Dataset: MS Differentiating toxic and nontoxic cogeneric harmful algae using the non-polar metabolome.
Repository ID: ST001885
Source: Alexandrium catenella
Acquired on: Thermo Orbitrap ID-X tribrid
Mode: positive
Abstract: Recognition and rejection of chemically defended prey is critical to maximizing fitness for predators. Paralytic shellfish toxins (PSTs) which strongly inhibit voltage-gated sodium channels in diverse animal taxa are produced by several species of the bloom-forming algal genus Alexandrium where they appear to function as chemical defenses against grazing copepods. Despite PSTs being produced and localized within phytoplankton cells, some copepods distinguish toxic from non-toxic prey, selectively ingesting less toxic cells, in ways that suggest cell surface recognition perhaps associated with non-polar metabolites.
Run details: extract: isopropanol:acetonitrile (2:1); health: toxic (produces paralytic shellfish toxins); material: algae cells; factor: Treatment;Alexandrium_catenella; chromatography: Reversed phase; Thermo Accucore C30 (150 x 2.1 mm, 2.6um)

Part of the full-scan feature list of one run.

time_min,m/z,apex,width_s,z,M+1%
2.36,968.665,6.9e5,4,1,43
2.36,400.426,5.5e5,4,-,-
2.37,910.640,4.5e6,4,1,61
2.37,540.447,2.5e6,3,1,36
2.37,843.577,1.2e6,4,1,71
2.37,720.505,9.5e5,6,1,36
2.37,758.563,8.7e5,3,1,35
2.37,938.672,7.5e5,3,1,73
2.37,880.613,7.4e5,3,1,51
2.37,776.510,7.3e5,4,1,51
2.37,980.719,3.3e6,3,1,70
2.37,496.421,2.7e6,3,1,28
2.37,1775.216,1.6e6,2,1,136
2.37,825.567,1.2e6,4,1,71
2.37,952.687,1.1e6,3,1,53
2.37,917.554,1.0e6,3,1,54
2.37,923.636,6.6e5,3,-,-
2.37,836.586,5.8e5,4,1,44
2.37,879.600,4.6e5,4,1,50
2.38,861.588,1.6e6,3,1,52
2.38,1010.656,1.4e6,3,1,57
2.38,714.536,9.6e5,3,1,49
2.38,792.561,8.3e5,5,-,-
2.38,808.560,7.5e5,3,1,40
2.38,820.557,6.9e5,3,-,-
2.38,1234.888,5.6e5,2,1,48
2.38,668.473,5.6e5,3,-,-
2.39,897.593,1.5e6,2,-,-
2.39,844.521,1.3e6,6,1,59
2.39,452.395,1.3e6,3,1,35
2.39,501.376,1.1e6,3,1,33
2.39,670.510,1.1e6,3,-,-
2.39,850.604,1.1e6,4,1,53
2.39,1239.843,9.1e5,3,1,57
2.39,831.466,8.1e5,3,1,62
2.39,1015.612,7.9e5,3,1,66
2.39,826.510,6.8e5,5,1,69
2.39,800.516,6.4e5,3,1,40
2.39,748.535,6.3e5,4,1,52
2.39,748.407,5.5e5,4,-,-
2.39,878.615,4.9e5,4,-,-
2.40,815.527,2.6e6,3,1,51
2.40,848.588,2.1e6,4,1,58
2.40,340.394,1.6e6,3,1,22
2.40,798.573,1.6e6,3,1,46
2.40,457.350,1.4e6,3,1,31
2.40,920.586,1.1e6,3,1,62
2.40,676.478,8.6e5,3,1,44
2.40,675.466,7.6e5,3,-,-
2.40,722.520,6.4e5,3,1,42
2.40,1360.071,5.5e5,3,1,121
2.41,353.266,4.7e6,3,1,19
2.41,713.511,3.1e6,4,1,43
2.41,708.543,3.0e6,3,-,-
2.41,846.573,2.8e6,8,1,46
2.41,685.578,2.5e6,3,-,-
2.41,703.588,2.0e6,3,-,-
2.41,374.307,1.8e6,4,1,19
2.41,313.274,1.6e6,3,1,20
2.41,331.284,1.5e6,4,1,24
2.41,406.329,1.4e6,5,1,28
2.41,427.195,1.2e6,3,1,27
2.41,626.484,1.1e6,3,1,32
2.41,683.543,1.1e6,3,1,56
2.41,828.547,9.5e5,3,1,60
2.41,348.311,9.5e5,3,1,17
2.41,846.537,9.2e5,4,1,60
2.41,533.255,6.8e5,4,-,-
2.41,674.463,5.5e5,3,-,-
2.41,1760.084,5.2e5,4,1,120
2.41,481.314,4.8e5,2,-,-
2.41,811.520,4.7e5,4,-,-
2.42,864.583,1.4e6,4,1,45
2.42,384.347,9.0e5,12,1,32
2.42,582.407,8.5e5,3,-,-
2.42,712.515,8.1e5,4,-,-
2.42,408.368,8.0e5,4,1,31
2.42,902.529,7.0e5,2,-,-
2.42,173.448,5.9e5,7,-,-
2.42,631.439,5.8e5,3,-,-
2.42,453.219,5.3e5,3,-,-
2.42,373.311,4.6e5,3,-,-
2.43,408.308,2.9e6,4,1,23
2.43,918.609,2.6e6,6,1,61
2.43,822.534,2.5e6,3,1,59
2.43,902.614,1.7e6,8,1,68
2.43,413.324,1.4e6,3,1,27
2.43,833.481,1.3e6,3,1,51
2.43,828.526,1.2e6,4,1,68
2.43,582.458,1.1e6,4,1,46
2.43,587.413,9.3e5,2,1,23
2.43,714.605,8.9e5,5,-,-
2.43,730.568,8.3e5,3,1,31
2.43,565.404,8.3e5,4,1,40
2.43,827.583,7.5e5,3,1,67
2.43,654.437,6.5e5,4,1,43
2.43,828.562,6.4e5,8,-,-
2.43,732.616,6.4e5,5,1,60
2.43,845.593,5.9e5,3,1,49
2.43,836.529,4.7e5,3,-,-
2.44,802.583,3.2e6,2,1,64
2.44,643.436,2.7e6,4,1,43
2.44,950.708,1.2e6,3,1,58
2.44,812.588,9.1e5,5,1,46
2.44,659.392,5.2e5,4,-,-
2.45,908.661,3.1e6,4,1,62
2.45,628.195,2.4e6,3,1,38
2.45,625.425,1.7e6,4,1,43
2.45,686.542,8.4e5,3,-,-
2.45,364.342,7.5e5,3,-,-
2.45,740.552,5.7e5,5,1,60
2.45,543.387,5.2e5,2,-,-
2.45,702.552,4.5e5,3,-,-
2.46,818.578,3.7e6,7,1,51
2.46,538.431,1.3e6,3,1,30
2.46,642.515,1.2e6,3,1,40
2.46,900.598,8.1e5,3,-,-
2.46,1002.680,7.9e5,3,1,78
2.46,347.316,7.0e5,3,-,-
2.46,641.381,4.7e5,3,1,39
2.47,802.583,3.9e6,4,1,52
2.47,800.567,2.0e6,3,1,56
2.47,338.342,9.3e5,12,-,-
2.47,228.196,8.9e5,10,-,-
2.47,494.405,8.2e5,3,1,29
2.47,915.596,4.9e5,3,1,81
2.48,598.489,1.6e6,3,1,31
2.48,926.635,1.0e6,4,1,62
2.48,696.526,8.6e5,4,1,46
2.48,746.520,8.2e5,4,1,46
2.48,866.578,7.5e5,3,1,69
2.48,798.479,5.0e5,4,1,38
2.49,986.488,1.8e6,3,1,70
2.49,664.478,1.8e6,3,1,60
2.49,885.368,1.5e6,3,1,64
2.49,409.452,4.7e5,3,-,-
2.49,930.426,4.8e6,3,1,62
2.49,904.593,3.5e6,9,1,63
2.49,972.473,3.1e6,3,1,69
2.49,554.463,1.8e6,3,1,27
2.49,878.614,1.3e6,3,1,47
2.49,906.645,9.9e5,3,1,56
2.49,883.570,8.6e5,3,1,48
2.49,907.350,7.2e5,3,1,51
2.49,688.494,6.2e5,4,1,38
2.49,760.536,5.1e5,9,-,-
2.50,887.587,1.8e6,5,-,-
2.50,764.487,8.7e5,3,1,48
2.50,566.463,5.4e5,3,1,42
2.50,640.500,5.2e5,4,1,28
2.51,652.500,1.1e6,4,1,45
2.51,429.405,6.0e5,7,1,31
2.52,431.384,3.0e6,8,1,23
2.52,756.541,1.8e6,3,1,57
2.52,510.436,1.5e6,3,1,32
2.52,784.476,5.5e5,3,1,54
2.52,844.594,4.8e5,5,-,-
2.53,868.570,2.6e6,4,1,51
2.53,780.541,1.5e6,3,1,52
2.53,473.431,7.4e5,7,-,-
2.54,852.620,1.3e6,3,1,58
2.54,728.510,5.8e5,6,1,62
2.54,814.568,5.6e5,4,1,53
2.54,742.583,5.4e5,3,1,60
2.55,466.410,1.3e6,3,1,26
2.55,716.510,7.5e5,3,1,37
2.55,819.523,5.7e5,4,1,55
2.56,608.473,8.2e5,4,1,37
2.56,522.436,7.3e5,3,1,35
2.57,312.326,1.5e6,4,1,27
2.57,422.384,7.8e5,4,1,21
2.57,628.473,4.9e5,4,1,40
2.57,714.446,4.7e5,3,1,17
2.58,926.636,2.5e6,3,1,68
2.58,830.578,2.2e6,5,1,45
2.58,802.477,7.9e5,3,1,37
2.58,962.452,4.8e5,3,1,50
2.59,889.602,2.6e6,15,-,-
2.59,838.640,1.3e6,3,1,52
2.59,864.583,1.0e6,5,1,62
2.59,850.604,6.0e5,3,1,74
2.60,1875.071,4.5e6,3,1,114
2.60,728.567,4.2e6,3,1,52
2.60,409.452,3.8e6,4,1,37
2.60,974.583,3.2e6,4,1,61
2.60,830.563,1.6e6,3,1,71
2.60,848.588,1.6e6,4,-,-
2.60,790.574,1.3e6,9,1,31
2.60,1880.025,1.0e6,4,1,92
2.60,813.536,9.8e5,3,1,47
2.60,972.549,8.7e5,4,1,46
2.60,1016.631,7.2e5,3,1,48
2.60,823.532,6.6e5,9,1,25
2.60,835.518,6.0e5,3,1,33
2.60,605.420,5.7e5,4,1,46
2.60,776.568,5.4e5,6,1,33
2.60,824.589,4.5e5,3,-,-
2.60,546.437,9.8e5,3,1,40
2.60,828.547,9.4e5,3,1,50
2.60,802.547,7.5e5,5,1,49
